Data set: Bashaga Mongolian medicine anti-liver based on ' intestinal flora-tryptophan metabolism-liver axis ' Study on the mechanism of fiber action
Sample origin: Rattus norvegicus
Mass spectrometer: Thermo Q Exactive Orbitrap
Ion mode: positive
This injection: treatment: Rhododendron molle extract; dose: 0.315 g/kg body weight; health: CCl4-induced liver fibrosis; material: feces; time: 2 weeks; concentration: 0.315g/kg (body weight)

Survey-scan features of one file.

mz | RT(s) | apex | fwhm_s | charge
270.3156 | 6 | 4.1e5 | 10 | -
427.3571 | 26 | 4.7e5 | 20 | 1
283.2633 | 26 | 3.4e5 | 9 | -
265.2526 | 26 | 2.7e5 | 9 | -
411.3622 | 26 | 2.3e5 | 11 | -
139.9822 | 37 | 4.9e5 | 20 | -
139.9822 | 52 | 5.0e5 | 24 | -
176.9594 | 54 | 1.4e6 | 65 | -
155.9747 | 54 | 1.2e6 | 69 | -
140.9514 | 56 | 1.2e6 | 63 | -
126.9722 | 56 | 1.0e6 | 15 | -
141.9530 | 65 | 4.0e5 | 32 | -
145.0094 | 67 | 8.1e5 | 13 | -
296.9652 | 67 | 3.3e5 | 11 | -
121.9936 | 67 | 2.7e5 | 19 | -
168.0254 | 67 | 2.5e5 | 8 | -
163.0199 | 67 | 2.2e5 | 11 | -
268.9477 | 69 | 2.7e6 | 8 | -
287.9591 | 69 | 2.7e6 | 8 | -
288.9554 | 69 | 2.5e6 | 8 | 1
222.9786 | 69 | 2.2e6 | 8 | -
102.9707 | 69 | 2.0e6 | 13 | -
141.0509 | 69 | 1.8e6 | 11 | -
304.9688 | 69 | 1.6e6 | 6 | -
258.9896 | 69 | 1.4e6 | 13 | -
318.9083 | 69 | 1.4e6 | 13 | 1
248.9004 | 69 | 1.4e6 | 15 | -
221.9307 | 69 | 1.3e6 | 13 | -
261.0052 | 69 | 1.2e6 | 8 | -
468.9133 | 69 | 1.1e6 | 8 | -
258.9633 | 69 | 1.1e6 | 8 | -
330.9305 | 69 | 1.0e6 | 8 | -
270.9451 | 69 | 1.0e6 | 8 | -
242.9503 | 69 | 9.6e5 | 6 | -
382.9279 | 69 | 9.6e5 | 8 | -
244.9466 | 69 | 9.4e5 | 13 | 1
416.9158 | 69 | 9.1e5 | 8 | -
191.9893 | 69 | 9.1e5 | 8 | -
272.9026 | 69 | 8.4e5 | 11 | -
230.9277 | 69 | 8.1e5 | 13 | -
245.9946 | 69 | 8.1e5 | 8 | -
374.9406 | 69 | 8.1e5 | 6 | -
112.1124 | 69 | 7.9e5 | 17 | -
214.0045 | 69 | 7.7e5 | 8 | -
214.9122 | 69 | 7.6e5 | 13 | -
192.9864 | 69 | 7.5e5 | 6 | -
398.9054 | 69 | 7.5e5 | 6 | -
260.0099 | 69 | 7.5e5 | 6 | -
204.9281 | 69 | 7.5e5 | 13 | -
300.8976 | 69 | 7.4e5 | 13 | -
183.9630 | 69 | 7.2e5 | 13 | -
348.9412 | 69 | 7.0e5 | 6 | -
204.9681 | 69 | 6.4e5 | 8 | -
386.8836 | 69 | 6.2e5 | 6 | -
373.9447 | 69 | 5.9e5 | 6 | -
253.9435 | 69 | 5.7e5 | 8 | -
306.9664 | 69 | 5.5e5 | 8 | -
214.9175 | 69 | 5.4e5 | 11 | -
149.9528 | 69 | 5.3e5 | 11 | -
227.9442 | 69 | 5.1e5 | 13 | -
432.8887 | 69 | 5.0e5 | 8 | -
249.9255 | 69 | 5.0e5 | 15 | -
312.9197 | 69 | 4.4e5 | 6 | -
133.0167 | 69 | 4.4e5 | 13 | -
404.9341 | 69 | 3.9e5 | 8 | -
176.9332 | 69 | 3.8e5 | 8 | -
218.0053 | 69 | 3.8e5 | 6 | -
248.9382 | 69 | 3.7e5 | 6 | -
272.9419 | 69 | 3.6e5 | 13 | -
219.0013 | 69 | 3.6e5 | 6 | -
233.9405 | 69 | 3.5e5 | 11 | -
220.9434 | 69 | 3.3e5 | 6 | -
222.9382 | 69 | 3.0e5 | 13 | -
132.9983 | 71 | 2.7e6 | 13 | 1
147.0306 | 71 | 2.6e6 | 13 | -
265.0154 | 71 | 2.3e6 | 8 | 1
401.9395 | 71 | 1.8e6 | 8 | -
402.9357 | 71 | 1.7e6 | 8 | -
156.0141 | 71 | 1.5e6 | 13 | 1
142.0350 | 71 | 1.5e6 | 11 | 1
240.9528 | 71 | 1.5e6 | 8 | -
257.9770 | 71 | 1.4e6 | 8 | -
239.9664 | 71 | 1.4e6 | 8 | -
235.9736 | 71 | 1.4e6 | 13 | 1
147.0251 | 71 | 1.3e6 | 11 | -
114.9879 | 71 | 1.3e6 | 11 | -
123.0141 | 71 | 1.2e6 | 15 | 1
263.0097 | 71 | 1.1e6 | 11 | -
302.9359 | 71 | 1.1e6 | 8 | -
372.9438 | 71 | 1.1e6 | 8 | -
269.9486 | 71 | 9.3e5 | 8 | -
230.8898 | 71 | 9.1e5 | 13 | -
162.9937 | 71 | 8.2e5 | 8 | -
284.9249 | 71 | 7.6e5 | 8 | -
184.9599 | 71 | 6.8e5 | 15 | -
332.9635 | 71 | 5.6e5 | 8 | -
241.9538 | 71 | 5.4e5 | 8 | -
174.0248 | 71 | 5.2e5 | 13 | -
246.9785 | 71 | 5.0e5 | 8 | -
251.9512 | 71 | 4.5e5 | 11 | -
385.8751 | 71 | 4.5e5 | 8 | -
260.9608 | 71 | 4.0e5 | 8 | -
156.0505 | 71 | 4.0e5 | 8 | -
290.9132 | 71 | 3.9e5 | 13 | -
124.0246 | 71 | 3.6e5 | 8 | -
120.9810 | 71 | 3.6e5 | 11 | -
266.9110 | 71 | 3.2e5 | 11 | -
501.8649 | 71 | 2.8e5 | 8 | -
362.8803 | 71 | 2.8e5 | 11 | -
160.0455 | 71 | 2.8e5 | 11 | -
128.0144 | 73 | 1.1e6 | 13 | -
151.0088 | 73 | 8.9e5 | 11 | -
149.0295 | 73 | 8.8e5 | 15 | -
317.9004 | 73 | 3.4e5 | 15 | -
132.0198 | 73 | 3.0e5 | 13 | -
145.0347 | 73 | 2.7e5 | 8 | -
133.0346 | 73 | 2.7e5 | 11 | -
128.0582 | 73 | 2.6e5 | 8 | -
165.0509 | 73 | 2.3e5 | 8 | -
116.0709 | 75 | 2.1e6 | 15 | -
129.1387 | 75 | 1.4e6 | 21 | 1
133.0972 | 75 | 1.4e6 | 9 | -
301.0729 | 75 | 1.1e6 | 6 | -
129.1023 | 75 | 9.9e5 | 9 | -
126.1028 | 75 | 8.0e5 | 9 | -
161.1285 | 75 | 6.4e5 | 13 | -
115.0870 | 75 | 5.7e5 | 9 | -
215.1503 | 75 | 3.6e5 | 13 | -
109.0765 | 75 | 3.0e5 | 13 | -
304.8524 | 75 | 2.8e5 | 17 | -
148.1099 | 75 | 2.7e5 | 6 | -
215.0877 | 78 | 1.6e6 | 9 | -
239.1502 | 78 | 1.1e6 | 15 | 1
139.9148 | 80 | 1.2e6 | 9 | -
156.0769 | 80 | 1.1e6 | 13 | -
170.0925 | 80 | 6.0e5 | 13 | -
290.2073 | 80 | 4.0e5 | 11 | -
175.1442 | 80 | 3.7e5 | 15 | -
122.0815 | 80 | 3.6e5 | 13 | -
191.1391 | 80 | 2.8e5 | 13 | -
156.1497 | 80 | 2.3e5 | 9 | -
182.0926 | 82 | 1.9e6 | 11 | -
175.1191 | 82 | 1.9e6 | 11 | -
241.1658 | 82 | 1.4e6 | 9 | -
171.1492 | 82 | 1.1e6 | 15 | -
198.0874 | 82 | 5.2e5 | 13 | -
167.1180 | 82 | 4.8e5 | 9 | -
210.1239 | 82 | 3.2e5 | 13 | -
190.0976 | 82 | 2.9e5 | 9 | -
218.1500 | 82 | 2.8e5 | 17 | -
351.1760 | 82 | 2.7e5 | 13 | -
110.0716 | 82 | 2.2e5 | 13 | -
392.1662 | 84 | 1.4e6 | 11 | 1
309.1655 | 84 | 9.8e5 | 15 | -
106.0503 | 84 | 8.6e5 | 9 | -
269.1608 | 84 | 8.0e5 | 13 | 1
136.0969 | 84 | 5.3e5 | 11 | -
280.1293 | 84 | 4.1e5 | 9 | -
166.1075 | 84 | 3.7e5 | 11 | -
106.0867 | 84 | 3.5e5 | 11 | -
272.1968 | 84 | 3.5e5 | 13 | -
293.1706 | 84 | 3.4e5 | 15 | -
288.1189 | 84 | 3.3e5 | 13 | -
203.1391 | 84 | 2.9e5 | 13 | -
261.1556 | 84 | 2.7e5 | 11 | -
342.1400 | 84 | 2.4e5 | 13 | -
244.1292 | 84 | 2.4e5 | 11 | -
168.1496 | 84 | 2.2e5 | 11 | -
205.1548 | 86 | 2.7e6 | 11 | -
134.0449 | 86 | 2.0e6 | 9 | -
291.1550 | 86 | 1.8e6 | 13 | 1
262.0493 | 86 | 1.7e6 | 9 | -
134.1177 | 86 | 7.7e5 | 6 | -
180.0867 | 86 | 6.6e5 | 17 | -
147.0765 | 86 | 6.4e5 | 11 | -
167.0738 | 86 | 5.1e5 | 8 | -
126.0222 | 86 | 4.6e5 | 11 | -
302.1345 | 86 | 4.6e5 | 15 | -
357.1323 | 86 | 4.5e5 | 11 | -
277.1394 | 86 | 4.1e5 | 19 | -
219.1340 | 86 | 4.0e5 | 13 | -
189.9798 | 86 | 3.9e5 | 13 | -
148.0716 | 86 | 3.0e5 | 13 | -
327.1219 | 86 | 2.8e5 | 9 | -
315.1550 | 86 | 2.7e5 | 11 | -
232.1081 | 86 | 2.5e5 | 11 | -
194.1388 | 86 | 2.4e5 | 11 | -
276.1556 | 86 | 2.2e5 | 13 | -
152.0707 | 88 | 2.7e6 | 8 | -
169.0973 | 88 | 2.2e6 | 8 | -
134.0602 | 88 | 1.4e6 | 8 | -
134.0813 | 88 | 1.2e6 | 19 | -
172.9565 | 88 | 1.2e6 | 11 | -
151.9375 | 88 | 1.2e6 | 13 | -
289.1507 | 88 | 9.6e5 | 11 | -
203.0527 | 88 | 9.6e5 | 11 | -
303.1551 | 88 | 8.5e5 | 11 | -
192.1231 | 88 | 7.1e5 | 13 | -
189.1348 | 88 | 6.8e5 | 11 | -
262.1398 | 88 | 5.8e5 | 13 | -
305.1245 | 88 | 5.6e5 | 13 | -
224.1130 | 88 | 5.0e5 | 11 | -
308.1339 | 88 | 5.0e5 | 13 | -
249.0455 | 88 | 4.8e5 | 11 | -
249.1267 | 88 | 4.6e5 | 6 | -
108.9142 | 88 | 4.6e5 | 8 | -
204.0979 | 88 | 4.4e5 | 15 | -
261.1445 | 88 | 4.4e5 | 11 | -
174.9536 | 88 | 4.2e5 | 8 | -
230.1864 | 88 | 4.1e5 | 13 | -
288.1553 | 88 | 3.9e5 | 8 | -
286.1762 | 88 | 3.7e5 | 11 | -
210.0431 | 88 | 3.6e5 | 8 | -
269.1244 | 88 | 3.5e5 | 11 | -
151.0867 | 88 | 3.3e5 | 8 | -
383.1230 | 88 | 3.2e5 | 11 | -
275.0525 | 88 | 2.7e5 | 8 | -
247.1651 | 88 | 2.6e5 | 11 | -
240.0979 | 88 | 2.6e5 | 6 | -
210.0875 | 88 | 2.3e5 | 13 | -
234.1084 | 88 | 2.2e5 | 13 | -
270.9666 | 90 | 2.7e6 | 8 | -
164.0919 | 90 | 2.5e6 | 11 | -
237.9564 | 90 | 1.9e6 | 8 | -
133.9270 | 90 | 1.7e6 | 11 | -
206.1024 | 90 | 1.3e6 | 17 | -
246.1812 | 90 | 1.2e6 | 15 | 1
200.1759 | 90 | 9.8e5 | 6 | -
231.1453 | 90 | 9.6e5 | 8 | -
275.1600 | 90 | 7.9e5 | 13 | -
272.9635 | 90 | 7.9e5 | 8 | -
333.1656 | 90 | 7.5e5 | 11 | -
330.1183 | 90 | 7.1e5 | 9 | -
194.1025 | 90 | 6.7e5 | 11 | -
265.9987 | 90 | 6.1e5 | 6 | -
247.9853 | 90 | 5.9e5 | 8 | -
260.1969 | 90 | 5.5e5 | 8 | -
382.0432 | 90 | 5.4e5 | 6 | -
218.1024 | 90 | 5.4e5 | 26 | -
234.9900 | 90 | 4.6e5 | 13 | -
198.0972 | 90 | 4.5e5 | 8 | -
131.0341 | 90 | 4.1e5 | 8 | -
196.1081 | 90 | 4.0e5 | 13 | -
286.1397 | 90 | 3.9e5 | 19 | -
220.9743 | 90 | 3.7e5 | 6 | -
230.1022 | 90 | 3.7e5 | 24 | -
188.0666 | 90 | 3.5e5 | 11 | -
316.1028 | 90 | 3.4e5 | 13 | -
236.1128 | 90 | 3.3e5 | 28 | -
224.6000 | 90 | 3.2e5 | 11 | -
233.9822 | 90 | 3.1e5 | 8 | -
262.9848 | 90 | 2.8e5 | 11 | -
258.1090 | 90 | 2.8e5 | 17 | -
344.1453 | 90 | 2.8e5 | 11 | -
188.1395 | 90 | 2.7e5 | 13 | -
238.1285 | 90 | 2.7e5 | 11 | -
279.0001 | 90 | 2.6e5 | 13 | -
363.1761 | 90 | 2.5e5 | 11 | -
314.1346 | 90 | 2.4e5 | 13 | -
448.1927 | 90 | 2.3e5 | 9 | -
300.1553 | 90 | 2.1e5 | 11 | -
298.1397 | 90 | 2.1e5 | 23 | -
174.9689 | 93 | 1.4e6 | 19 | -
115.0870 | 93 | 1.2e6 | 11 | -
113.0713 | 93 | 1.1e6 | 9 | -
132.1133 | 93 | 9.6e5 | 9 | -
208.1180 | 93 | 7.6e5 | 15 | -
157.0610 | 93 | 6.4e5 | 9 | -
206.1388 | 93 | 6.1e5 | 13 | -
245.0769 | 93 | 3.7e5 | 11 | -
114.0553 | 93 | 2.9e5 | 21 | -
253.0004 | 93 | 2.3e5 | 13 | -
114.0666 | 95 | 1.8e6 | 9 | -
240.9560 | 95 | 1.4e6 | 11 | -
176.1282 | 95 | 1.1e6 | 9 | -
132.9585 | 95 | 6.9e5 | 34 | -
132.0657 | 95 | 6.0e5 | 15 | -
150.1125 | 95 | 6.0e5 | 9 | -
219.0350 | 95 | 5.9e5 | 13 | -
146.0813 | 95 | 5.1e5 | 26 | -
235.0126 | 95 | 4.4e5 | 11 | -
242.9529 | 95 | 4.2e5 | 9 | -
249.9770 | 95 | 2.7e5 | 11 | -
130.0613 | 95 | 2.3e5 | 17 | -
129.0661 | 95 | 2.3e5 | 26 | -
144.0479 | 97 | 2.6e6 | 9 | -
160.0969 | 97 | 2.4e6 | 19 | -
175.1078 | 97 | 1.9e6 | 17 | -
265.0004 | 97 | 9.6e5 | 15 | -
173.0422 | 97 | 9.1e5 | 13 | -
291.1373 | 97 | 6.9e5 | 13 | -
355.0320 | 97 | 6.5e5 | 11 | -
222.9899 | 97 | 6.2e5 | 11 | -
204.9795 | 97 | 5.1e5 | 17 | -
263.9928 | 97 | 4.5e5 | 9 | -
243.1451 | 97 | 4.0e5 | 17 | -
158.0813 | 97 | 3.5e5 | 26 | -
246.0060 | 97 | 3.4e5 | 11 | -
157.0973 | 97 | 3.2e5 | 17 | -
270.1004 | 97 | 2.8e5 | 9 | -
254.9807 | 97 | 2.6e5 | 9 | -
202.1914 | 97 | 2.3e5 | 17 | -
201.1599 | 97 | 2.3e5 | 17 | -
164.9845 | 99 | 1.3e6 | 9 | -
206.9951 | 99 | 6.7e5 | 9 | -
248.9894 | 99 | 6.4e5 | 13 | -
297.1443 | 99 | 4.6e5 | 9 | -
310.1130 | 99 | 3.6e5 | 8 | -
292.1026 | 99 | 3.5e5 | 8 | -
325.1603 | 99 | 2.7e5 | 8 | -
262.1033 | 99 | 2.7e5 | 11 | -
429.1628 | 99 | 2.6e5 | 9 | -
146.9740 | 99 | 2.4e5 | 9 | -
192.0869 | 99 | 2.2e5 | 23 | -
443.0480 | 101 | 2.3e6 | 11 | -
175.0714 | 101 | 1.7e6 | 11 | -
186.9688 | 101 | 1.3e6 | 15 | -
154.0839 | 101 | 1.1e6 | 13 | -
161.0921 | 101 | 1.0e6 | 11 | -
244.0790 | 101 | 9.5e5 | 13 | -
222.0974 | 101 | 9.1e5 | 11 | -
365.1051 | 101 | 8.1e5 | 13 | -
232.9742 | 101 | 7.9e5 | 15 | -
133.0989 | 101 | 7.2e5 | 13 | -
215.9954 | 101 | 7.0e5 | 8 | -
276.0164 | 101 | 6.4e5 | 11 | -
360.1500 | 101 | 6.2e5 | 8 | -
144.9584 | 101 | 5.1e5 | 13 | -
274.0918 | 101 | 5.0e5 | 11 | -
325.1126 | 101 | 5.0e5 | 13 | -
374.1554 | 101 | 4.3e5 | 11 | -
277.0004 | 101 | 3.5e5 | 17 | -
226.0821 | 101 | 3.4e5 | 8 | -
337.0215 | 101 | 3.3e5 | 13 | -
221.1131 | 101 | 3.3e5 | 13 | -
397.0427 | 101 | 3.2e5 | 11 | -
188.0004 | 101 | 3.1e5 | 13 | -
198.9690 | 101 | 2.5e5 | 15 | -
167.9743 | 101 | 2.4e5 | 17 | -
186.0761 | 103 | 1.6e6 | 11 | -
168.0656 | 103 | 1.1e6 | 11 | -
289.1506 | 103 | 8.8e5 | 8 | -
322.0219 | 103 | 7.9e5 | 11 | -
126.0552 | 103 | 6.3e5 | 11 | -
144.0656 | 103 | 6.3e5 | 17 | -
295.0109 | 103 | 5.5e5 | 24 | -
172.0717 | 103 | 5.4e5 | 11 | -
145.0496 | 103 | 4.3e5 | 13 | -
127.0391 | 103 | 4.0e5 | 24 | -
266.1235 | 103 | 3.7e5 | 15 | -
303.1661 | 103 | 3.6e5 | 13 | -
402.1617 | 103 | 2.9e5 | 19 | -
252.1082 | 103 | 2.7e5 | 15 | -
163.0601 | 103 | 2.6e5 | 8 | -
279.0161 | 103 | 2.5e5 | 15 | -
244.0928 | 103 | 2.1e5 | 9 | -
130.0864 | 105 | 2.7e6 | 11 | -
140.0706 | 105 | 2.6e6 | 13 | -
176.0918 | 105 | 2.4e6 | 11 | -
276.1189 | 105 | 2.2e6 | 9 | 1
255.1338 | 105 | 2.2e6 | 11 | -
246.1084 | 105 | 2.1e6 | 11 | -
205.0819 | 105 | 2.0e6 | 11 | -
202.0822 | 105 | 1.8e6 | 11 | -
266.1596 | 105 | 1.7e6 | 15 | -
174.0510 | 105 | 1.6e6 | 6 | -
154.0498 | 105 | 1.6e6 | 13 | -
190.1073 | 105 | 1.6e6 | 13 | 1
269.1130 | 105 | 1.5e6 | 9 | -
149.1304 | 105 | 1.4e6 | 6 | -
219.0976 | 105 | 1.3e6 | 11 | -
198.0874 | 105 | 1.3e6 | 11 | -
208.1544 | 105 | 1.2e6 | 13 | -
230.0958 | 105 | 1.0e6 | 6 | -
301.1505 | 105 | 1.0e6 | 9 | -
188.0917 | 105 | 1.0e6 | 11 | -
320.1449 | 105 | 1.0e6 | 13 | -
169.0608 | 105 | 9.2e5 | 6 | -
204.1230 | 105 | 9.0e5 | 11 | -
191.0776 | 105 | 9.0e5 | 6 | -
129.1024 | 105 | 8.9e5 | 13 | -
259.1400 | 105 | 8.5e5 | 11 | -
184.0605 | 105 | 8.1e5 | 15 | -
227.1138 | 105 | 7.9e5 | 11 | -
162.0762 | 105 | 7.6e5 | 17 | -
131.1181 | 105 | 7.4e5 | 13 | -
171.0765 | 105 | 7.2e5 | 11 | -
233.1130 | 105 | 7.0e5 | 13 | -
232.1179 | 105 | 7.0e5 | 11 | -
173.0922 | 105 | 6.9e5 | 9 | -
197.0558 | 105 | 6.7e5 | 9 | -
216.0978 | 105 | 6.7e5 | 9 | -
307.1498 | 105 | 6.5e5 | 15 | -
230.1135 | 105 | 6.4e5 | 11 | -
101.0602 | 105 | 6.3e5 | 13 | -
201.0870 | 105 | 6.3e5 | 11 | -
128.0707 | 105 | 6.2e5 | 13 | -
250.1285 | 105 | 6.0e5 | 17 | -
123.0556 | 105 | 5.8e5 | 17 | -
234.1335 | 105 | 5.8e5 | 17 | -
